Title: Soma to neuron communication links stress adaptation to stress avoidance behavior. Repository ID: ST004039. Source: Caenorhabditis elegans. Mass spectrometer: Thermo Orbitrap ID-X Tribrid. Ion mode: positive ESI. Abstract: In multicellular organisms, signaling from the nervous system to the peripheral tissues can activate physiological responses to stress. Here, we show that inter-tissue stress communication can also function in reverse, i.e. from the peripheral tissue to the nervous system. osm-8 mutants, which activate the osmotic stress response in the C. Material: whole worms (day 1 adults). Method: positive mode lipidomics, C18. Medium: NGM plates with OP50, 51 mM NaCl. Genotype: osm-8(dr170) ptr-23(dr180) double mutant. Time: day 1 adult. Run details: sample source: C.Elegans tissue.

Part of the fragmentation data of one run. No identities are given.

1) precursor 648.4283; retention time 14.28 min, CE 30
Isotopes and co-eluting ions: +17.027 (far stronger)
mz = np.array([357.1758, 322.4923, 118.2996, 83.7403])
intensity = np.array([100, 96, 96, 98])

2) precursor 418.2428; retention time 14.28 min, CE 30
mz = np.array([377.4673, 172.9800, 129.2030, 123.6549, 111.2825, 109.7694, 56.0625, 55.8598])
intensity = np.array([93, 92, 87, 100, 83, 97, 93, 100])

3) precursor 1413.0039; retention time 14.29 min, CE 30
mz = np.array([490.2246, 270.0856, 226.0734, 184.0743])
intensity = np.array([81, 68, 90, 100])

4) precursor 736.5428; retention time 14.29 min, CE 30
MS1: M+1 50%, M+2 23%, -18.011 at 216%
mz = np.array([663.4449, 607.3924, 551.3296, 495.2631, 475.4561, 297.1465, 185.1282])
intensity = np.array([37, 75, 86, 64, 35, 35, 100])

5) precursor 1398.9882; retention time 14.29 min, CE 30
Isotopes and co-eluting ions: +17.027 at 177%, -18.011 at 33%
mz = np.array([1378.4293, 861.7111, 149.1507])
intensity = np.array([94, 100, 89])

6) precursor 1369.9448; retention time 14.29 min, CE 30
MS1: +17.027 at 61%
mz = np.array([708.5103, 664.4551, 663.4530, 608.4055, 607.3911, 552.3344, 551.3284, 495.2661, 439.2043])
intensity = np.array([4, 5, 95, 3, 100, 4, 81, 56, 7])

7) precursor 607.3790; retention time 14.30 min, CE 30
mz = np.array([551.3281, 496.2684, 495.2653, 439.2029, 383.1404])
intensity = np.array([28, 5, 100, 38, 9])

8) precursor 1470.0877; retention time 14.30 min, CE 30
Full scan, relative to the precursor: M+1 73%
mz = np.array([1068.1027, 612.5411, 611.5412, 577.5199, 184.0714])
intensity = np.array([13, 13, 94, 100, 17])

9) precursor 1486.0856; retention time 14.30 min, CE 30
mz = np.array([951.8482, 822.6050, 639.1805, 627.5343, 577.5178, 459.4234, 269.0771, 240.2592, 222.0596, 199.9307, 174.1719])
intensity = np.array([31, 27, 31, 84, 100, 27, 25, 29, 24, 23, 21])

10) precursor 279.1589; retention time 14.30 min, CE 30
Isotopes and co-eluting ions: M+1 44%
mz = np.array([202.1860, 149.0228, 143.0327, 70.9306])
intensity = np.array([6, 100, 5, 5])

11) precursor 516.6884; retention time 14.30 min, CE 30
mz = np.array([503.0358, 223.3945, 157.7853, 88.1117, 58.5542])
intensity = np.array([86, 100, 90, 100, 88])

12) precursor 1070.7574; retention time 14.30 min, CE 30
mz = np.array([438.2018, 116.3028, 115.2749])
intensity = np.array([100, 75, 77])

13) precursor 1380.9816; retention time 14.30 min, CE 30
mz = np.array([579.5237, 578.5259, 577.5182, 572.2484, 415.8278, 158.9093])
intensity = np.array([38, 100, 87, 23, 26, 22])

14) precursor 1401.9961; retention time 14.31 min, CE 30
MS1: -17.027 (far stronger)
mz = np.array([728.3878, 511.2274, 216.5474])
intensity = np.array([100, 100, 85])

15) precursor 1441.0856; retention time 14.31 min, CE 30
mz = np.array([1083.8812, 428.7720, 262.6199, 244.6977, 184.0732, 181.5777, 150.6421])
intensity = np.array([74, 65, 68, 69, 100, 71, 61])

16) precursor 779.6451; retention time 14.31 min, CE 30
mz = np.array([186.0779, 185.0776, 184.0733, 118.1224, 116.1436])
intensity = np.array([6, 10, 19, 100, 5])

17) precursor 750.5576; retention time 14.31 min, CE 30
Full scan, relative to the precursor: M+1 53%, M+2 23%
mz = np.array([88.1120])
intensity = np.array([100])

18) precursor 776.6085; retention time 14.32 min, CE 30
mz = np.array([185.0766, 184.0733, 86.0963])
intensity = np.array([12, 100, 3])

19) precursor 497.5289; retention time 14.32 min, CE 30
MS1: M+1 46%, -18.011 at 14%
mz = np.array([97.1009, 89.0599, 83.0853, 60.9766])
intensity = np.array([95, 82, 100, 66])

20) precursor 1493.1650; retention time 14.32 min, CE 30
mz = np.array([775.6372, 184.0731, 184.0520])
intensity = np.array([4, 100, 5])

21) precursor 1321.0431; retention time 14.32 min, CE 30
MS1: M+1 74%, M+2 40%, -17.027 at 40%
mz = np.array([663.4548, 607.3917, 551.3287, 495.2678])
intensity = np.array([61, 100, 67, 52])

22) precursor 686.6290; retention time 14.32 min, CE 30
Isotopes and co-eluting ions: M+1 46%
mz = np.array([586.3724, 173.0807, 113.0594])
intensity = np.array([14, 51, 100])

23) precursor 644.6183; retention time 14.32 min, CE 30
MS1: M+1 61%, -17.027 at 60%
mz = np.array([133.0862, 123.9648, 114.0633, 113.0596, 97.1016, 89.0596])
intensity = np.array([70, 41, 36, 100, 37, 67])

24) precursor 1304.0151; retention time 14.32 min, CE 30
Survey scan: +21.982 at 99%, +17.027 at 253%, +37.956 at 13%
mz = np.array([663.5804, 663.4341, 608.4011, 607.3906, 552.3331, 551.3291, 540.8163, 496.2713, 495.2667, 439.2028, 362.0734, 154.9680, 139.1035])
intensity = np.array([26, 32, 7, 78, 6, 100, 5, 9, 93, 10, 5, 4, 5])

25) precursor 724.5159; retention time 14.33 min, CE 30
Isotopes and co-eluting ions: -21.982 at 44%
mz = np.array([552.3336, 345.5502, 228.4028, 153.4137])
intensity = np.array([100, 87, 92, 69])

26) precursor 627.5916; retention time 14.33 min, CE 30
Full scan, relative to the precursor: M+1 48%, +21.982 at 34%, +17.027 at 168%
mz = np.array([142.7786, 133.0863, 81.6804])
intensity = np.array([84, 92, 100])

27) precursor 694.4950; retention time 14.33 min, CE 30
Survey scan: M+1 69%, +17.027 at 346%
mz = np.array([618.7131, 607.3933, 551.3331, 509.8014, 495.2671, 439.2063, 233.0030, 154.9266])
intensity = np.array([27, 58, 100, 27, 81, 26, 27, 26])

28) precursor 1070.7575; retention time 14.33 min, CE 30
mz = np.array([619.6649, 489.7429, 322.7762, 196.7756])
intensity = np.array([89, 100, 83, 82])

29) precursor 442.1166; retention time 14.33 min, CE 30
mz = np.array([367.9903, 205.9295, 123.0797, 62.9444])
intensity = np.array([91, 93, 100, 94])

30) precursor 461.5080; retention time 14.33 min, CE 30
mz = np.array([154.0341, 148.0015, 111.1166, 97.1013, 83.0857, 71.0855, 59.0601, 57.0698])
intensity = np.array([27, 34, 67, 100, 64, 39, 36, 69])

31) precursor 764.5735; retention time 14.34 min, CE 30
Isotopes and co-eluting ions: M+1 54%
mz = np.array([102.1275])
intensity = np.array([100])

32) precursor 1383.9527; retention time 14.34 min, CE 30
mz = np.array([1245.5175, 610.6185, 603.5396, 573.5186, 386.3742, 306.9944, 162.0541])
intensity = np.array([46, 41, 100, 55, 41, 43, 38])

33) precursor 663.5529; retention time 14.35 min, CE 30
mz = np.array([663.5616, 608.3936, 607.3908, 552.3312, 551.3282, 496.2691, 495.2654, 439.2030, 383.1404])
intensity = np.array([13, 4, 22, 8, 56, 12, 100, 26, 4])

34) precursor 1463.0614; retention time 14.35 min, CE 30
mz = np.array([900.3815, 822.5936, 763.5273, 744.1107, 672.5810, 639.5311, 604.5386, 603.5353, 578.5270, 577.5242, 191.8187, 184.0729, 161.1290])
intensity = np.array([22, 51, 45, 23, 21, 54, 51, 77, 53, 60, 18, 100, 19])

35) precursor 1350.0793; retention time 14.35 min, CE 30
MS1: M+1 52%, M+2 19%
mz = np.array([687.4406, 686.4413, 685.4354, 344.3435])
intensity = np.array([59, 100, 32, 15])

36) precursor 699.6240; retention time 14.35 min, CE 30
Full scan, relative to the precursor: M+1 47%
mz = np.array([371.1081, 232.1116, 162.1782, 123.1210, 114.9957])
intensity = np.array([93, 100, 89, 86, 90])

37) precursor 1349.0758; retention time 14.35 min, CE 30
mz = np.array([1059.7906, 686.4381, 685.4337, 663.4633, 607.3927, 495.2660, 390.0824, 327.8664, 283.8381])
intensity = np.array([13, 100, 95, 10, 14, 17, 11, 13, 10])

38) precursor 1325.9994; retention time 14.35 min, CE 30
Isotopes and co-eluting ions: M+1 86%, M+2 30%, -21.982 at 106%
mz = np.array([687.4489, 686.8397, 686.4395, 685.4345, 664.5589, 663.5576, 607.3881, 551.3297, 496.2700, 495.2644, 264.9669])
intensity = np.array([7, 5, 99, 100, 46, 49, 7, 9, 7, 13, 5])

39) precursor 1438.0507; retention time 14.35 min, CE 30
mz = np.array([1022.6433, 797.5941, 796.5818, 738.5265, 737.5065, 614.5341, 613.5187, 579.5297, 578.5204, 577.5211, 360.0901, 286.9316, 184.0739])
intensity = np.array([38, 84, 64, 100, 48, 62, 55, 46, 93, 99, 30, 28, 49])

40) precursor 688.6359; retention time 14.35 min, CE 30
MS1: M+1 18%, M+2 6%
mz = np.array([635.5991, 325.2742, 306.2461, 133.0859, 113.0596, 95.0860, 89.0597, 83.9428])
intensity = np.array([37, 100, 36, 73, 81, 43, 72, 34])
